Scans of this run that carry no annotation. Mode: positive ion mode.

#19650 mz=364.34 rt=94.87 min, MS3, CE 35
very strong (over 50%): m/z 318.3949 336.1546 346.2618
strong (15 to 50%): m/z 156.1068 245.3203 275.9716 292.5424 320.3569
medium (4 to 15%): m/z 126.4613 180.0818 227.3388 268.3038 290.3137 347.1659

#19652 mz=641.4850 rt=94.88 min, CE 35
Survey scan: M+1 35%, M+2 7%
very strong (over 50%): m/z 426.2557 427.2723 455.2368
strong (15 to 50%): m/z 399.4055 444.3823 454.2978 606.6199 611.4974 624.4997 625.4160
medium (4 to 15%): m/z 220.1809 331.4016 373.6960 405.4692 448.9213 501.7222 531.2516 535.7260 544.2489 549.4611 551.1382 553.4772 580.8825 589.4424 593.1711 594.5539 596.6776 600.9601 615.3683 623.5448

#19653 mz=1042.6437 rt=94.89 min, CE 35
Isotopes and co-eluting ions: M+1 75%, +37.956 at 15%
very strong (over 50%): m/z 685.4804 1024.5977
strong (15 to 50%): m/z 602.2864 665.1968 701.3475 883.5874 911.5331 929.4896
medium (4 to 15%): m/z 329.8279 376.1508 441.2920 489.1189 508.2897 526.4208 536.2802 554.3138 566.3209 570.1078 667.6942 671.4547 683.5288 687.7973 709.8134 715.6042 719.4966 778.6836 796.5726 798.5063 814.5339 893.5145 926.2018 960.6943 970.9150 978.8137 1006.9020 1025.4735

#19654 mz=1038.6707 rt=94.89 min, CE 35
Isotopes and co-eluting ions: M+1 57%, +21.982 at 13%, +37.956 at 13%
very strong (over 50%): m/z 1022.7356
strong (15 to 50%): m/z 585.5248 685.5092 796.4130 927.6022 1021.9551
medium (4 to 15%): m/z 463.2818 526.0911 552.3262 570.0425 571.3824 581.1199 584.5999 597.4785 669.5377 671.0942 671.7166 680.3135 683.1924 684.7125 686.4978 687.5479 707.6820 713.8358 724.6657 777.3284 797.8497 798.5800 897.5288 902.1227 907.8159 925.6937 950.3999 968.9751 1004.4015

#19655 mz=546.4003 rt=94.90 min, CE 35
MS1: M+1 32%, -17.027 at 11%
very strong (over 50%): m/z 529.2608
medium (4 to 15%): m/z 403.2831

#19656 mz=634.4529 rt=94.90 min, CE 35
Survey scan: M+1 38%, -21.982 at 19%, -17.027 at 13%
very strong (over 50%): m/z 617.3849
medium (4 to 15%): m/z 491.2635

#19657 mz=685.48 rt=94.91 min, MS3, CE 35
very strong (over 50%): m/z 395.1934 423.3461 441.4302 508.1884 554.1979
strong (15 to 50%): m/z 413.3068 455.2471 459.1422 509.4573 526.4161 536.3911 554.8051 649.3690 667.3203
medium (4 to 15%): m/z 229.1711 270.5485 328.1236 341.8288 394.5915 435.3102 491.0978 572.3370

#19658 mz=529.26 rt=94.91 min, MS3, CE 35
very strong (over 50%): m/z 403.2428
strong (15 to 50%): m/z 317.2420 441.5119 485.2913
medium (4 to 15%): m/z 164.8379 166.9797 177.1024 227.2149 252.9446 265.0857 289.1991 291.3456 315.2222 335.1491 472.3434

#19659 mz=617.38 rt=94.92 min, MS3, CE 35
very strong (over 50%): m/z 291.3630 335.2065 491.1790 529.3082
strong (15 to 50%): m/z 217.1744 221.0374 247.2503 255.1429 319.3580 353.3940 403.1216 467.5528 485.3523 598.5592
medium (4 to 15%): m/z 209.1297 211.0989 265.2325 273.3956 279.1622 299.1065 309.1612 315.0324 317.2440 333.2392 343.4462 373.9514 378.9956 379.6260 400.4127 449.5103 488.5928 504.1786 573.2021 580.2996

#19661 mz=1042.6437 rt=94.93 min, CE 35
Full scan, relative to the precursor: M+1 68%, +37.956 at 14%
very strong (over 50%): m/z 685.5227 1024.5765
strong (15 to 50%): m/z 602.3158 911.6112 929.5256
medium (4 to 15%): m/z 441.3917 471.2722 489.2729 536.3508 554.3521 572.4886 665.2694 667.3545 683.3309 701.3444 719.3265 814.6218 865.1921 883.4873 893.3318 927.5948 1014.5466

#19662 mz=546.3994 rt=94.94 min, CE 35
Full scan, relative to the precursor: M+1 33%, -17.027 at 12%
very strong (over 50%): m/z 529.3945
medium (4 to 15%): m/z 403.2665 528.7538

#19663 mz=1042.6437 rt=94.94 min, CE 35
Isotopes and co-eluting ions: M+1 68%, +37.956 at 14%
very strong (over 50%): m/z 685.3713 686.4991 1025.7164
strong (15 to 50%): m/z 603.3389 702.4646 884.4463 912.5111 930.6874
medium (4 to 15%): m/z 326.2496 394.0745 441.2882 442.3691 472.0917 489.1039 507.4670 555.4142 573.2258 584.9905 602.3536 667.4594 668.5585 701.1119 799.0818 799.8323 815.5326 883.7041 894.4227 899.9100 900.6677 926.2321 944.7020 981.8495 1024.8430

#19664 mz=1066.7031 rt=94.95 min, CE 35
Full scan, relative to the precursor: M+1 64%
very strong (over 50%): m/z 685.4646 1048.4922
strong (15 to 50%): m/z 441.4131 608.3777 822.5641 838.5776 935.4799 953.6234 1030.8137
medium (4 to 15%): m/z 342.1740 364.0017 495.2607 508.6183 536.2463 550.5236 554.3461 649.6945 668.5963 689.5878 788.5608 819.3229 820.8682 907.7566 917.4305 952.6584 978.8635 1002.9714

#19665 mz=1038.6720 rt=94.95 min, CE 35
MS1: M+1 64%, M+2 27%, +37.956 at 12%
very strong (over 50%): m/z 1021.7517 1022.5183
strong (15 to 50%): m/z 670.4568 685.6229 686.6456 707.6752 796.4573 1004.8748
medium (4 to 15%): m/z 356.4220 481.4205 552.1556 570.1595 572.1082 584.2443 585.4321 586.5647 587.6270 594.4605 650.1583 661.7428 665.3616 667.3910 681.4492 687.3729 694.4215 705.5557 724.5923 756.2112 776.2842 809.3396 890.6985 895.9054 908.4249 909.5574 910.5171 1023.6619

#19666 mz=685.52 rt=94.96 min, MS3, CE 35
very strong (over 50%): m/z 441.2691 554.3408
strong (15 to 50%): m/z 227.0790 395.1000 423.1588 455.1254 458.9947 508.2452 509.4968 526.4699 536.5206
medium (4 to 15%): m/z 281.3244 297.0145 328.3574 342.3003 368.3934 459.6343 554.9438 564.7574 568.4737 589.4608 622.2796 667.4667

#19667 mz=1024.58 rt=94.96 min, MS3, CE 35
very strong (over 50%): m/z 667.5237 1006.5963
strong (15 to 50%): m/z 554.4806 566.1744 570.3926 682.4409 752.2619 780.6407 795.4302 814.7760 866.1901 891.6547 893.4762 911.3938 996.5879
medium (4 to 15%): m/z 395.3065 440.8668 469.5446 471.0184 511.0385 568.3505 630.6813 665.4501 778.3655 782.6852 796.5936 925.1409 937.8057 953.8373 1016.7316

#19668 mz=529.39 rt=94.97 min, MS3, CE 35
very strong (over 50%): m/z 403.2856
strong (15 to 50%): m/z 247.1727 291.2368 335.0728
medium (4 to 15%): m/z 176.9885 209.0808 221.0443 235.1576 253.1955 278.9783 296.8815 315.1878 317.1406 359.2338 441.1177 485.2886

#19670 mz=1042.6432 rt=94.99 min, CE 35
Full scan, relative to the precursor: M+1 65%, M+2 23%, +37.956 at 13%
very strong (over 50%): m/z 685.4409 1024.5792
strong (15 to 50%): m/z 602.2708 911.4445 929.5481
medium (4 to 15%): m/z 423.2882 441.2971 471.1391 554.3647 584.3342 667.4530 683.3407 701.3347 715.4099 798.4368 812.3704 814.4768 883.0275 883.6381 893.3787 1006.5492

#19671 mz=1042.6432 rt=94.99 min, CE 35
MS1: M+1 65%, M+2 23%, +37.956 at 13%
very strong (over 50%): m/z 685.4423 686.5729 1024.5839 1025.7271
strong (15 to 50%): m/z 441.3391 602.3145 911.3789 912.4866 929.6342 930.6128
medium (4 to 15%): m/z 423.2148 489.0400 536.1642 554.3914 572.5103 584.2068 585.4102 603.4440 666.3433 667.5096 668.4402 683.5539 700.9526 701.6250 720.4749 797.8909 799.6678 814.6268 815.7327 816.5087 883.5182 884.5306 893.4462 928.7289 1015.7192

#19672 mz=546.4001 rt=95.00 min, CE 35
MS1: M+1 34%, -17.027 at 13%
very strong (over 50%): m/z 529.2724
medium (4 to 15%): m/z 335.1660 403.1793

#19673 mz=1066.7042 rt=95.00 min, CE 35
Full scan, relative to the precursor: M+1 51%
very strong (over 50%): m/z 685.4577 1048.6156
strong (15 to 50%): m/z 590.3115 707.4952 953.6510
medium (4 to 15%): m/z 477.0678 495.3841 536.4155 608.4617 689.7241 708.5483 748.8668 804.7714 822.6420 834.9369 836.4210 838.5779 840.5138 915.8975 917.3846 935.5099 1003.8733 1032.8925 1038.5404

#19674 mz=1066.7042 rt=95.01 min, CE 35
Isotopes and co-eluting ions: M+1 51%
very strong (over 50%): m/z 685.4590 1049.7153
strong (15 to 50%): m/z 686.4934 839.4786 908.7717 936.0697 936.7334 1031.6702 1048.6345
medium (4 to 15%): m/z 365.2195 481.4606 483.3099 494.9964 498.2899 508.3475 509.1273 591.4584 626.4849 667.5911 668.3784 707.5583 708.6248 710.5651 756.5604 806.0349 821.0760 822.3304 823.5854 854.4127 918.3329 933.9557 953.8091 954.7821 955.6000 1022.3491 1030.2655

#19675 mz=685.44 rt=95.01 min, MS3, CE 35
very strong (over 50%): m/z 441.2298
strong (15 to 50%): m/z 423.1551 455.1184 508.0577 536.0574 554.2991 667.3398
medium (4 to 15%): m/z 227.0191 296.8240 328.1025 340.3250 342.0626 395.2695 413.5142 437.0425 459.3210 526.4529 572.3992 639.4756 649.3088

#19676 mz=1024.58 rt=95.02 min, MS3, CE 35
very strong (over 50%): m/z 604.1962 665.2504 667.3696 1006.7852
strong (15 to 50%): m/z 311.9302 342.5017 453.2455 566.3569 568.4845 584.3702 796.7567 865.6776 881.7174 883.6078 893.2175 911.6410 937.3781 939.6154 968.4131
medium (4 to 15%): m/z 350.1904 394.9722 471.0193 473.0592 536.4501 592.1506 605.5391 683.4228 778.7257 780.9111 794.3490 796.0634 798.6665 864.7634 866.3087 907.7054 1007.5115

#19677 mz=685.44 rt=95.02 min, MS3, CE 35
very strong (over 50%): m/z 441.3934
strong (15 to 50%): m/z 229.2092 395.2204 423.0739 455.0712 508.1797 554.3735 572.6848 649.3099 667.4014
medium (4 to 15%): m/z 201.2837 207.2219 226.9359 245.2708 326.2529 359.6419 440.6973 459.2780 509.3027 526.3444 536.2608 585.3820

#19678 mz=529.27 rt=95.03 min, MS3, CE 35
very strong (over 50%): m/z 291.2881 403.2888
strong (15 to 50%): m/z 209.0477 247.0932 335.1771 485.3246
medium (4 to 15%): m/z 220.8158 227.1414 235.0127 255.2221 265.0526 271.2965 279.1310 296.9869 315.2356 317.2547 359.1143 441.1406

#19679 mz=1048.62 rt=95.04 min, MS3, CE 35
very strong (over 50%): m/z 685.5808 1030.5332 1031.1333
strong (15 to 50%): m/z 441.6340 536.6580 667.3002 707.2781 917.0150 933.2950 935.4529 961.7825
medium (4 to 15%): m/z 398.8326 477.2563 495.4599 499.0117 509.3214 554.4500 608.5591 677.6167 689.3994 795.8596 820.6083 822.5897 836.4286 889.3066 1004.2922 1020.7686

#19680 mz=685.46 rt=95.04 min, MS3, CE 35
very strong (over 50%): m/z 227.0897 441.3958 667.3719
strong (15 to 50%): m/z 360.1191 395.2697 409.3470 413.3813 423.1002 455.1177 459.4203 526.4539 536.0636 554.1115 554.8204 622.5687
medium (4 to 15%): m/z 296.1072 305.1182 327.7054 437.2268 439.6183 507.6032 509.4360 573.5703

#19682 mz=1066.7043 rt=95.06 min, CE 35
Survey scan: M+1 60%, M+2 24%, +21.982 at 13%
very strong (over 50%): m/z 685.4689 1048.6511
strong (15 to 50%): m/z 608.2748 707.3829 838.4991 935.6466 953.7107
medium (4 to 15%): m/z 382.2817 441.4260 477.4871 495.0970 526.4091 536.3131 554.3159 590.3665 667.5090 671.5077 689.4919 725.4187 750.0410 750.7169 804.0334 821.5217 822.4215 907.7096 917.6665 952.8805 1030.6267

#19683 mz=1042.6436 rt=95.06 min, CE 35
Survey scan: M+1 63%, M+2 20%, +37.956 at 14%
very strong (over 50%): m/z 685.3823 686.4561 1025.5658
strong (15 to 50%): m/z 602.2501 702.6000 884.4232 912.5599
medium (4 to 15%): m/z 376.2049 377.1827 441.4354 442.2086 489.2943 490.2560 509.2366 554.4103 555.4079 570.5082 573.3834 584.2152 603.2820 667.2231 698.4095 701.8068 799.4534 814.6259 815.4423 817.3075 894.4471 911.4331 926.5376 930.0927 930.8645 1007.2872 1015.6686 1024.4167

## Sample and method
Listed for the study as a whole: food metagenome, blank sample
MS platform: LTQ-FT (Thermo Fisher Scientific)
Sample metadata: organism: food metagenome; food: Natto
Data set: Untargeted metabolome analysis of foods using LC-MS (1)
